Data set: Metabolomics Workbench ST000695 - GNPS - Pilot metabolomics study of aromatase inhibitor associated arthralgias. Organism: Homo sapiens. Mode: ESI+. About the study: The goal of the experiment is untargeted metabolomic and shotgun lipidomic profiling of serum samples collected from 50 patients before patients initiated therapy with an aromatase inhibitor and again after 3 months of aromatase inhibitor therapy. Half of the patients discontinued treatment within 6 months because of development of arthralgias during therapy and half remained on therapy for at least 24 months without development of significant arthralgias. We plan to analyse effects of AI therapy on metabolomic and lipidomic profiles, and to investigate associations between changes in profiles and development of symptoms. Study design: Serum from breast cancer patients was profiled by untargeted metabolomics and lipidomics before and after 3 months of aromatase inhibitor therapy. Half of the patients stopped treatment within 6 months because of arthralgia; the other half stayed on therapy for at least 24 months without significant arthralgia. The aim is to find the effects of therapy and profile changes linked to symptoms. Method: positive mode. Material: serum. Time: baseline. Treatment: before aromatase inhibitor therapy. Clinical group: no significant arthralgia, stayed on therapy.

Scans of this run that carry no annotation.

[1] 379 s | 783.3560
124.9999 6
184.0732 100
185.0763 35
781.0565 11

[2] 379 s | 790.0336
124.9998 3
184.0737 28
478.3333 20
479.3321 2
479.3568 4
502.3238 13
526.3340 7
533.8166 3
576.5369 3
649.5197 3
661.9142 6
732.5538 3
758.5634 10
758.5836 5
759.5870 6
760.5427 2
780.5558 1
780.5991 1
782.5751 16
785.5652 8
790.0440 100

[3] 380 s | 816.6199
184.0737 14
758.5713 100
816.6165 17

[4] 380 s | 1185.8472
184.0755 43
758.5657 100
759.5695 41
759.6046 13
780.5367 11
780.5547 45
781.5641 31
782.5516 43
782.5803 69
783.5710 39
783.6225 12
804.5334 11
804.5754 11
805.5206 18
806.5502 11
806.5787 9
807.5665 36
808.5721 38
809.5993 8
820.5792 11
832.5963 44
1185.8599 50

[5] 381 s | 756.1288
184.0726 100
185.0763 7

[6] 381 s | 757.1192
184.0727 100
185.0751 14

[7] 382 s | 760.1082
86.0978 3
124.9999 6
184.0729 100
185.0760 32
186.0777 6
757.1273 4

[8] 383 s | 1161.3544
184.0728 11
758.5682 100
759.5712 19
780.5513 10
781.5534 10
782.5679 93
783.5713 12
804.5518 4
805.5590 5
806.5671 29
1161.3418 14

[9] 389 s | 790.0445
184.0735 100
649.5174 76
790.0452 4

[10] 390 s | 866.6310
184.0732 10
808.5873 100
866.6393 17

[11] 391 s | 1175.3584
184.0733 15
746.5660 6
747.5767 5
758.5722 59
759.5723 10
780.5490 3
782.5698 18
783.5746 5
784.5859 100
785.5901 26
786.5925 5
806.5727 6
807.5659 6
808.5859 55
809.5891 8
1175.3622 7

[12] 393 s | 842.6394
184.0733 11
784.5853 100
842.6368 16

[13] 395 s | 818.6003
184.0730 23
185.0764 3
186.0767 1
635.4994 1
759.4906 1
760.5729 7
784.5824 14
785.5876 11
786.5893 1
808.5837 5
809.5873 8
810.5919 8
811.5966 5
818.5983 100

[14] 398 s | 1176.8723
184.0738 10
758.5750 5
759.5736 5
766.5668 6
767.5778 6
768.5787 3
772.5751 4
784.5832 100
785.5884 53
786.5859 6
810.5919 6
811.6039 3

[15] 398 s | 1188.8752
184.0720 13
758.5691 10
759.5684 5
766.5773 13
767.5814 8
772.5862 8
773.5917 8
774.5970 4
784.5845 100
785.5866 56
786.5950 13
787.5958 3
792.5913 8
793.5897 3
796.5843 3
806.5758 3
807.5715 4
808.5856 41
809.5880 24
810.5962 18
811.6037 4
1188.8575 14

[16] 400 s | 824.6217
184.0733 18
766.5759 100
824.6115 64

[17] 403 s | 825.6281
184.0732 22
185.0764 3
766.5765 5
767.5759 71
810.5989 5
811.6042 2
822.6008 3
823.6050 3
825.6223 100

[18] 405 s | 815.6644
184.0732 71
632.5181 4
756.5034 23
757.6180 100
785.5757 3

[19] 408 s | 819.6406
184.0733 27
185.0766 3
760.5839 8
761.5889 100

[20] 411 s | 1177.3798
184.0728 8
760.5859 100
761.5882 15
834.5998 55
835.6071 8

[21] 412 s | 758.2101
184.0735 100
185.0763 4

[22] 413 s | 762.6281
184.0733 100
185.0765 41
186.0777 17
760.1447 6

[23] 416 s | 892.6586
184.0734 11
834.5994 100

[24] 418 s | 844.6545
184.0732 12
786.6011 100
844.6486 18

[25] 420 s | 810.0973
125.0000 3
184.0731 100
807.9984 5

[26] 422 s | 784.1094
184.0729 100
185.0753 5

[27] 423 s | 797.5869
184.0733 100
185.0756 9
625.5145 7
749.5087 10
786.5989 68
787.6035 12
788.6064 9
789.6069 7
790.6058 4

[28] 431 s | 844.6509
184.0733 13
786.6016 100
844.6389 33

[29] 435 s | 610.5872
59.0628 20
264.2705 2
311.2596 1
312.2618 2
313.2536 1
337.2730 2
338.2815 2
339.2835 1
534.5236 5
552.5399 1
575.4937 15
593.5023 1
608.6093 1
610.5875 100

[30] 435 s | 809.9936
184.0730 100
626.5272 7
626.5693 3
750.5313 13
785.6523 5
786.5925 3
787.6174 4
788.5975 5
807.6343 10

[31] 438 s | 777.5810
184.0737 12
294.3148 4
295.3176 3
307.2990 5
308.3018 4
385.2744 85
386.2778 100
392.2933 44
393.2957 39
508.2845 5
509.2809 5
636.5420 46
719.5864 3
759.5499 7
762.5980 6

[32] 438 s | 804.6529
184.0733 14
746.6063 100
804.6472 24

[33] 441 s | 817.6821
184.0730 35
759.6344 100
817.6757 91

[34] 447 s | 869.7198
184.0731 17
811.6683 100
869.7195 12

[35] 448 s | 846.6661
184.0745 11
788.6166 100
846.6588 24

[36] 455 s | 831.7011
184.0737 32
773.6500 70
831.6947 100

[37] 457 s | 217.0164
55.0560 2
55.0614 1
83.0480 3
87.0433 1
98.9752 2
99.0414 1
101.0614 1
111.0459 4
113.0580 1
114.9132 1
115.9643 2
129.0553 1
130.9065 1
133.9715 2
155.0717 11
157.0191 1
157.9777 1
173.0824 10
175.9882 7
199.0960 1
217.0184 100

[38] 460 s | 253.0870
59.0630 38
116.9681 64
134.9786 5
195.0366 100
253.0901 11

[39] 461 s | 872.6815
184.0731 12
814.6302 100

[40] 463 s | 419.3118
57.0720 2
71.0884 9
85.1026 3
149.0237 12
162.9431 7
167.0346 1
217.0203 3
222.0213 4
240.0337 3
255.0628 1
262.2507 8
275.1565 4
314.9847 6
315.0056 4
384.2593 1
410.3004 3
410.3157 7
419.3106 100

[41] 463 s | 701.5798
59.0630 20
184.0745 6
303.2137 2
383.1432 3
439.2013 2
495.2695 7
699.1990 1
699.3137 2
701.5822 100

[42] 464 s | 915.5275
59.0639 4
195.0361 11
253.0886 30
721.5044 100
855.6011 5
857.4713 5
915.5367 4

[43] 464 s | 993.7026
184.0746 12
799.6667 100
993.6971 21

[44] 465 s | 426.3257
101.0628 52
159.0939 12
162.9449 16
217.1404 10
264.2645 7
409.2669 14
409.2882 100
417.3166 27

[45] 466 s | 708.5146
165.0896 1
262.1541 2
280.1707 4
439.2035 4
495.2484 6
495.2703 11
551.3245 15
551.3440 5
607.3920 24
651.2255 3
663.4518 47
663.4885 1
667.2303 19
667.2623 8
708.5126 100

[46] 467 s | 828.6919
184.0735 81
185.0762 6
264.2705 8
265.2716 7
266.2769 6
629.6022 3
630.6020 20
630.6377 6
646.6389 4
647.6066 8
648.6241 62
652.6031 4
666.6387 100
768.5416 10
769.4645 8
769.5429 15
769.5813 11
770.5991 75
785.5552 5
810.6689 75
813.6810 10
821.6626 13

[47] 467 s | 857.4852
184.0727 14
195.0347 4
799.6644 100
857.4830 7

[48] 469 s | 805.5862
184.0723 7
335.3266 1
336.3360 1
385.2747 12
386.2752 17
420.3252 7
421.3256 5
508.2863 1
664.5704 10
746.4868 1
747.6078 10
751.5699 2
752.6014 2
774.6452 1
778.4922 1
787.5875 1
787.6643 2
788.6695 3
796.6459 2
799.6622 4
800.6757 2
805.5923 100

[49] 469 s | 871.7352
184.0735 16
813.6835 100
871.7358 12

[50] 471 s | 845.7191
184.0735 18
787.6665 100
845.7178 14

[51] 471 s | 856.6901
184.0726 13
385.2765 3
472.3561 4
791.5570 4
797.5099 4
798.6351 100

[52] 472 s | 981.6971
184.0731 13
787.6678 100
981.6898 23

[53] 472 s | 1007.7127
184.0732 12
813.6830 100
1007.7106 19

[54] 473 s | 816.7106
184.0733 100
185.0764 29
186.0775 19
758.5688 76
798.6810 5

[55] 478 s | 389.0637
116.9684 27
134.9788 4
195.0364 100
371.0569 18
389.0657 6

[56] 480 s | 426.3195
67.0548 1
86.0963 1
87.0450 1
101.0593 7
101.0954 1
159.1000 2
162.9471 8
175.1333 1
180.9590 4
184.0683 1
184.0740 1
217.1416 4
222.0231 1
240.0399 1
262.2539 7
264.2705 5
391.2358 1
396.7876 2
409.2808 15
409.3081 1
417.3190 13
426.3197 100

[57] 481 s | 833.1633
184.0737 6
185.0742 1
361.2716 2
362.2853 1
472.3596 3
473.3655 1
518.3481 1
612.6068 4
630.6169 2
631.6007 2
650.5246 1
774.6224 1
774.6559 5
803.6262 7
813.7083 3
814.6635 1
814.6888 4
815.6735 2
816.6819 2
828.6636 1
829.7162 1
833.1602 100

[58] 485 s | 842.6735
184.0734 70
680.6558 3
783.5450 3
783.5714 8
784.5805 100

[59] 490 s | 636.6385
59.0632 12
195.0408 5
253.0883 3
264.2744 5
337.2698 2
339.2911 7
556.4479 4
556.4828 1
601.5121 26
601.5375 3
618.6075 12
618.6310 4
619.5310 3
636.6393 100

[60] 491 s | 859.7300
184.0730 15
801.6833 100
859.7342 15

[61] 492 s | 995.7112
184.0734 13
801.6826 100
995.7139 19

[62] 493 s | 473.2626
59.0625 19
59.0766 3
116.9690 8
195.0360 32
237.0828 29
279.0941 21
413.3498 7
422.3400 8
473.2633 100

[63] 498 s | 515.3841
59.0648 5
116.9712 6
195.0369 19
352.8702 10
454.9682 18
454.9916 57
515.3890 100
